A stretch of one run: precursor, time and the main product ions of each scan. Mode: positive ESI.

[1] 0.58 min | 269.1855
269.1848:999 109.0754:590 199.1078:551 226.0820:518 163.0850:430 179.1532:350 267.1321:318 121.0754:289 162.0655:275 135.0903:260 181.0973:223 137.0694:214 123.0906:208 163.0501:196 177.1002:188 254.0779:180 123.0548:175 175.0850:133

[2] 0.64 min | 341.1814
222.1116:999 281.1600:424 341.1819:353 194.1187:308 282.1332:274 204.0998:211 339.1973:209 111.0441:177 192.0999:163 339.1538:142 264.1269:122 223.1153:111 176.1051:88 148.0756:83 246.1120:81 108.0794:78 218.1158:77 221.1274:76

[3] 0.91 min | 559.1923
188.0694:999 205.0961:281 189.0730:122 146.0588:110 206.0999:37 159.0909:35

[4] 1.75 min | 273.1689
123.0430:999 222.1130:204 225.1599:200 271.1649:178 165.0517:110 124.0450:102 112.1096:101 157.0932:85 129.1376:81 223.1154:50

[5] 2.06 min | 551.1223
163.0374:999 411.0599:158 429.0695:147 164.0423:111 273.0276:67 135.0432:55 393.0482:55 145.0271:49 405.0649:47 387.0565:38 249.0265:35 430.0732:35 231.0159:32

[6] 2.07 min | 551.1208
163.0380:999 411.0592:210 429.0693:199 164.0403:91 393.0504:87 273.0226:62 374.0732:50 135.0406:47 430.0716:42 145.0257:42 249.0271:42 231.0174:39 387.0590:35 412.0621:35 213.0049:34 369.0490:33

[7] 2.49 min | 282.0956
120.0794:999 221.0790:288 134.0948:191 131.0469:180 177.0546:148 147.0900:118 121.0808:116 103.0533:111 166.0845:107 145.0261:104 134.0587:88 172.0886:88 193.0954:85 93.0697:70 206.0541:68 171.0928:66 149.1018:65 152.0687:65

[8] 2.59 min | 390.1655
120.0800:999 222.1093:591 166.0852:553 179.0141:253 123.0423:252 105.0681:248 388.2047:201 164.0680:127 146.0575:116 387.2023:109 390.1705:106 121.0822:103 167.0873:98 149.0587:94 155.1152:94 310.2131:93 373.2105:87 374.1685:86

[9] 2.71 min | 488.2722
191.0798:999 325.1367:745 222.1102:738 488.2720:581 307.1263:492 236.1268:164 326.1402:131 165.0528:113 223.1136:104 192.0815:100 308.1308:93 175.0847:84 123.0417:70 307.2001:55 267.1669:51 289.1176:44 237.1301:38 233.0922:37

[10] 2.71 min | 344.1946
344.1940:999 239.0996:321 236.0900:266 208.0956:222 165.1020:183 342.1777:175 263.1371:172 342.1499:136 193.0954:132 134.0924:130 162.0522:120 250.1094:117 120.0429:108 164.1021:103 199.0841:103 309.1474:102 210.1078:101 271.1343:99

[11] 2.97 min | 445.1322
177.0527:999 145.0260:281 178.0555:129 149.0568:42 443.2279:33 442.2031:33 117.0332:32

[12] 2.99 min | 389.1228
130.0482:999 241.0328:615 84.0438:543 253.0331:515 355.0756:501 213.9966:447 238.0873:334 270.0595:326 222.0686:257 177.0309:151 199.0693:150 196.0530:145 182.0253:113 336.0692:108 257.0739:105 221.0601:102 129.0644:99 112.0378:97

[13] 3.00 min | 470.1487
130.0472:999 208.0581:345 220.0945:305 84.0438:302 253.0323:270 199.0707:221 163.0384:205 355.0786:204 468.2059:204 336.0696:190 177.0296:181 222.1086:171 222.0718:166 127.0350:157 238.0706:156 131.0481:138 164.0686:134 196.0526:133

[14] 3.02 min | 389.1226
130.0483:999 241.0327:739 84.0438:666 253.0323:513 355.0746:413 213.9975:410 238.0873:364 270.0596:326 222.0686:233 199.0690:165 177.0320:141 196.0535:122 356.0757:116 155.0796:113 182.0245:111 131.0494:109 242.0360:108 112.0377:105

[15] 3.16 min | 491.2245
222.1099:999 123.0418:538 293.1846:198 130.0478:150 223.1111:141 165.0527:103 488.2151:84 489.2608:81 491.2296:72 310.2095:71 221.1249:66 466.2126:65 137.0600:63 470.7157:63 147.0412:61 489.2205:58 112.1079:56 70.0646:55

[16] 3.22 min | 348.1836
123.0424:999 222.1103:710 293.1837:221 165.0529:114 223.1135:87 124.0454:78 112.1106:54 137.0578:51 129.1369:48 294.1875:34

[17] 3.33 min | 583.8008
222.1102:999 583.7997:874 293.1833:221 223.1136:173 123.0415:116 382.7099:97 458.2283:89 165.0530:89 347.1795:75 236.1256:75 457.7300:63 575.2878:54 492.7766:54 347.6778:47 383.2163:43 221.1043:42 502.2801:40 257.1422:39

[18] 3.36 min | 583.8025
222.1099:999 583.8010:819 293.1833:183 223.1130:167 457.7286:142 458.2282:94 382.7126:90 165.0519:89 123.0431:70 472.2377:65 383.2127:64 236.1256:64 501.7765:55 575.2896:47 502.2780:46 221.1252:43 310.2083:41 347.1755:40

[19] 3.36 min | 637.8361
222.1097:999 293.1846:464 219.1476:370 291.1677:279 621.3256:273 457.2794:209 439.2653:191 294.1894:167 223.1143:135 323.0910:127 147.0748:120 622.3265:105 440.2581:103 129.1008:96 324.0940:92 150.0906:81 177.0555:81 110.0983:77

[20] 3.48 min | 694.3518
694.3513:999 222.1095:640 293.1837:280 493.2628:117 223.1136:114 531.3135:70 493.7648:64 294.1855:60 457.2285:51 457.7249:49 230.0739:49 458.2329:44 165.0521:38 129.1007:37 123.0416:36 612.3300:36 612.8315:33 603.3252:33

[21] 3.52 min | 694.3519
694.3510:999 222.1107:576 293.1837:198 223.1117:92 493.2633:57 458.2269:52 457.7305:48 294.1875:45 531.3125:42 493.7639:38 603.3257:35 612.3270:27 575.2856:27 692.3382:26 123.0426:24 165.0549:22 691.3267:21 457.2371:20

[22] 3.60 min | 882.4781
882.4777:999 472.2006:7 828.9127:6 567.2700:6 585.2849:6 145.0482:5

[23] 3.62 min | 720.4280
720.4262:999 222.1114:13 718.3223:12 541.3007:10 559.3095:9 241.0315:9 717.3397:7

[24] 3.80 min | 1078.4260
249.0955:999 435.1588:682 221.1010:491 320.1335:248 159.0891:240 1064.9113:179 429.2969:162 436.1642:160 883.4634:150 110.0703:145 1065.1610:128 1065.4160:127 130.0629:124 1064.6664:109 1057.4227:97 363.1749:95 199.1669:95 175.1076:93

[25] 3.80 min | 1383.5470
435.1583:999 1383.5405:719 249.0952:542 320.1332:277 436.1608:272 221.1002:205 250.0969:91 645.2925:80 292.1363:68 1358.2006:63 532.2159:57 617.2943:56 714.3113:55 1377.8837:55 492.2389:51 1378.5275:50 261.1238:44 318.1379:42

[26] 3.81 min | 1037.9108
249.0947:999 435.1582:857 221.1007:597 1037.9113:589 320.1312:330 159.0886:216 436.1595:211 120.0791:114 250.0970:102 175.1057:99 222.1020:90 435.2205:82 130.0636:81 176.0795:81 110.0696:78 292.1381:74 1033.1548:72 994.6332:67

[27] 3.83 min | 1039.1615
249.0950:999 435.1571:815 221.1001:551 320.1306:287 1037.4060:227 436.1626:202 159.0896:194 175.1038:174 110.0697:173 250.0941:132 222.1009:106 120.0795:101 1039.1622:100 435.2177:100 1019.4001:92 130.0614:82 136.0756:82 70.0664:80

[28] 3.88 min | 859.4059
857.4216:999 859.4060:383 695.3577:251 677.3478:223 222.1099:176 293.1827:141 696.3584:110 678.3464:108 221.0982:43 120.0785:41 514.2840:40 563.2117:39 110.0688:38 679.3467:37 159.0872:37 384.1793:37 249.0957:37 223.1120:34

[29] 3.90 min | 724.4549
724.4550:999 354.1254:38 722.4366:37 263.1312:36 121.0655:33 120.0816:28 164.0688:28 460.1741:28

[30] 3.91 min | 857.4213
857.4205:999 695.3571:229 696.3571:149 159.0893:148 222.1083:140 293.1805:97 120.0801:82 435.1590:77 563.2148:77 249.0957:66 110.0682:64 697.3599:64 297.1824:55 855.4047:53 377.1575:42 130.0627:42 455.2470:40 697.3061:35

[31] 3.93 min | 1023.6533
249.0934:999 435.1566:831 1023.6487:682 221.0996:637 320.1288:373 159.0871:210 436.1573:193 130.0623:181 378.1958:152 250.0976:125 222.1032:118 120.0774:115 1019.4023:114 110.0684:106 183.1462:103 136.0716:92 1019.1371:88 292.1357:85

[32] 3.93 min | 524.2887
398.3367:999 399.3404:159 400.3394:104 396.3159:101 145.0432:73 85.0265:65 129.0537:65 127.0388:46

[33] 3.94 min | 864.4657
864.4619:999 862.4791:92 861.4443:78 435.1541:31 563.2102:28 221.0994:27 862.3627:26 136.0720:25 159.0877:25 226.0821:25

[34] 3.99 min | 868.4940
868.4905:999 866.4742:374 253.1918:25 866.3862:19 850.4862:18 147.0639:12 129.0532:12

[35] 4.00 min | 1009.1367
435.1554:999 249.0940:851 1009.1343:698 221.0990:446 159.0881:411 320.1295:359 436.1595:212 175.1044:192 130.0624:161 233.1232:160 120.0780:148 435.2138:121 250.0967:117 261.1195:99 990.3736:92 965.6170:90 136.0730:90 318.1401:89

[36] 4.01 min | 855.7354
852.4947:999 853.4994:494 563.2143:468 120.0778:414 159.0885:349 377.1513:328 110.0703:209 564.2140:152 130.0637:136 222.1080:123 349.1590:122 851.4888:120 175.1030:113 136.0735:105 132.0776:102 660.2595:101 448.1875:94 221.0974:82

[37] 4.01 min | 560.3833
558.3701:999 560.3821:116

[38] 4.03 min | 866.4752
866.4753:999

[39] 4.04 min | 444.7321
398.3346:999 399.3379:289 85.0265:46 400.3405:42 129.0518:35

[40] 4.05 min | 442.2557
398.3350:999 399.3379:245 85.0266:51 400.3424:47 129.0513:37

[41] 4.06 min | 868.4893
868.4899:999 866.4730:10

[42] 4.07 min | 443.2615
398.3346:999 399.3380:339 85.0266:69 129.0500:43 400.3449:37

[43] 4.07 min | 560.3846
560.3842:999 558.3683:106

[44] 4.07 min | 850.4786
850.4795:999

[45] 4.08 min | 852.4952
852.4959:999 850.4792:70

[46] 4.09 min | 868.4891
868.4891:999 866.4744:40

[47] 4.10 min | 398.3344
398.3341:999 396.3208:12 98.0946:9

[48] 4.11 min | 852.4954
852.4956:999 850.4794:12

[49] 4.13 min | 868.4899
868.4890:999 866.4755:57 865.4335:8 865.9464:8

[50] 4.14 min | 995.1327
435.1535:999 249.0938:796 159.0889:568 221.0992:531 320.1281:413 995.1281:391 130.0622:298 378.2009:278 436.1631:235 120.0782:190 435.2105:171 281.1423:163 233.1236:153 136.0723:126 261.1165:125 110.0681:125 155.0790:123 250.0973:103

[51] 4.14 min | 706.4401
706.4396:999 704.4244:87 129.0985:9 120.0773:7 279.1230:5

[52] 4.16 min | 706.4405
706.4402:999 704.4220:6

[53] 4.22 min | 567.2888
120.0777:999 166.0827:454 193.0922:307 136.0723:226 217.1297:180 110.0680:160 207.1715:140 189.1577:130 237.1322:105 245.1233:101 186.1241:84 253.0862:75 167.0864:74 72.0819:71 254.1574:67 475.2437:59 225.1766:58 145.0491:56

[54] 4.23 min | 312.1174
145.0254:999 177.0507:857 117.0303:257 149.0562:243 178.0532:95 146.0275:78 223.0720:53 137.0201:50 134.0332:40

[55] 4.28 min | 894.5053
894.5065:999

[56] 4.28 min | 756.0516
753.3384:999 754.3432:460 245.1228:270 230.1089:223 129.0988:153 217.1292:146 120.0797:126 609.6415:126 344.1907:117 691.6934:106 265.1520:105 609.3153:100 700.6855:95 701.3593:90 748.8746:89 193.0916:83 166.0822:82 658.3380:81

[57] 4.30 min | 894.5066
894.5064:999 892.4894:5

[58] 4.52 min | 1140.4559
116.0680:999 86.0940:293 136.0725:285 217.1290:234 187.1389:224 143.1145:210 263.1369:197 245.1248:175 120.0781:144 360.1873:140 1140.4418:131 1131.4507:119 1136.4584:104 1135.9519:90 215.1371:85 1135.6981:85 447.2169:83 1131.6915:83

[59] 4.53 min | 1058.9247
116.0678:999 1058.9269:276 217.1278:250 187.1393:222 245.1248:148 136.0733:144 70.0651:137 86.0942:131 143.1135:126 263.1360:124 360.1878:105 215.1341:105 117.0712:100 120.0792:97 157.0956:88 1054.6758:72 1023.1598:71 171.1090:67

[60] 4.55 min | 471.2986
371.2110:999 471.2986:880 202.1030:539 324.2115:445 331.1807:301 123.1139:300 372.2131:186 162.0720:117 424.2979:113 145.0459:112 203.1066:111 302.1897:108 284.1797:93 325.2131:89 184.1656:55 332.1805:55 125.0927:47 425.3033:43

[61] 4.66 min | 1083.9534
116.0682:999 229.1504:345 1083.9526:279 86.0950:270 187.1411:231 136.0710:156 120.0784:152 143.1137:121 237.1175:100 171.1086:98 159.0736:95 215.1369:94 117.0712:72 1050.9242:54 1055.6898:52 230.1506:47 205.0947:46 131.0781:44

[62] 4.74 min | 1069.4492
116.0676:999 1069.4480:806 229.1504:343 86.0947:289 136.0726:250 187.1405:215 143.1144:125 120.0777:118 1040.9343:101 237.1180:90 1040.6866:86 1041.1814:77 1040.4364:74 1065.2003:61 215.1363:60 117.0712:56 1041.4331:55 1041.6809:44

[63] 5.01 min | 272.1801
195.1340:999 151.1457:303 149.1293:296 109.0983:243 167.1416:242 139.0719:231 137.0929:173 135.0770:151 196.1392:142 191.1413:122 153.0899:113 125.0952:111 123.1135:108 193.1575:82 107.0854:73 177.1224:67 111.0785:62 95.0841:52

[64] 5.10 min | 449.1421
337.0189:999 393.0792:737 338.0211:113 394.0903:113 163.0112:84 260.9865:74 175.0101:65 355.0256:57 83.0485:52

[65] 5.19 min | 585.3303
371.2129:999 202.1032:518 585.3288:397 324.2134:289 216.1190:273 372.2119:268 123.1142:265 325.2083:56 203.1082:53 124.1119:52 453.2844:51 397.2355:44 373.2218:43 217.1215:40

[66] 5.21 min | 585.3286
216.1189:999 123.1139:239 585.3298:236 371.2101:196 217.1216:135 159.0620:101 202.1035:98 176.0893:57 372.2160:56 324.2128:56 115.0359:37 242.1375:35

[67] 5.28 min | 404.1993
105.0675:999 121.0620:712 119.0461:260 129.0512:201 93.0684:169 147.0624:121 111.0418:94 122.0651:86 106.0693:58 69.0337:53 85.0267:45 91.0507:43 103.0502:38

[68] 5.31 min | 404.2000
105.0674:999 121.0622:815 119.0464:260 93.0682:160 129.0518:114 111.0415:96 147.0616:86 106.0707:78 122.0653:72 83.0475:50 85.0269:45 120.0499:32 91.0524:31

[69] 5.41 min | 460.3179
280.2579:999 262.2495:188 281.2598:158 250.2470:81 322.2673:49 263.2447:37 251.2576:35 424.3035:32

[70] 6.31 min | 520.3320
184.0698:999 520.3326:219 104.1048:188 124.9969:63 185.0719:60 502.3211:47 86.0949:38 337.2692:32

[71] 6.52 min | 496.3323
184.0704:999 496.3367:208 104.1044:190 185.0737:79 124.9953:57 313.2725:40

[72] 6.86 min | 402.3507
283.2603:999 284.2619:189 402.3517:100 285.2658:42

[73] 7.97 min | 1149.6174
552.4931:999 553.4969:338 1149.6160:119 598.1312:102 261.0346:97 554.4977:75 162.0743:73

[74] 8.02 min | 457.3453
457.3466:999 174.1453:129 325.3077:60

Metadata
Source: Solanum tuberosum
Mass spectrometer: maXis
Preparation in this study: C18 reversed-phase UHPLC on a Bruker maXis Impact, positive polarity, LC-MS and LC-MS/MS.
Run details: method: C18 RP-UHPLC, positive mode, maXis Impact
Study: Food potato 2018
Accession: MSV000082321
